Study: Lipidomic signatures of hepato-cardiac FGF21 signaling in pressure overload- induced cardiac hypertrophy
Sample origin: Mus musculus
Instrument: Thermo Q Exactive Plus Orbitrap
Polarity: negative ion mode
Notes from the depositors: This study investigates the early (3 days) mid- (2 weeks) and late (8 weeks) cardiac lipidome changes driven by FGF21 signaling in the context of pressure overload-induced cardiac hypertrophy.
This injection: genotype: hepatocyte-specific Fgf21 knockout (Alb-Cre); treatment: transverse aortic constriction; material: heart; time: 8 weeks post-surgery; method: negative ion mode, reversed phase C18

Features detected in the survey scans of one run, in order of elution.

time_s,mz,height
896,212.8451,1.2e5
896,178.8554,9.4e4
896,258.9009,7.8e4
896,161.9124,7.4e4
896,244.8970,5.9e4
897,210.8479,3.6e5
897,179.8591,3.3e5
897,179.8560,2.1e5
897,180.8550,1.9e5
897,245.8947,1.8e5
897,214.8458,1.8e5
897,207.8778,1.3e5
897,1395.9341,1.0e5
897,262.9952,8.6e4
897,381.0201,8.2e4
897,224.9980,6.6e4
897,203.8774,6.0e4
897,235.9306,5.9e4
898,519.0269,7.8e4
898,201.8791,7.6e4
898,385.0312,6.1e4
899,230.9878,6.2e4
899,367.0040,7.8e4
899,245.0042,7.7e4
899,429.0372,7.3e4
899,353.0048,6.5e4
899,477.0380,6.2e4
899,242.1760,6.2e4
899,193.0973,6.0e4
900,583.0400,7.7e4
900,545.0258,7.6e4
900,619.0421,6.7e4
901,725.6422,2.6e5
901,391.0025,7.9e4
901,709.6477,7.6e4
901,1028.8713,6.1e4
901,746.6149,2.5e5
901,1469.9475,2.2e5
901,473.2828,2.0e5
901,582.5303,6.0e4
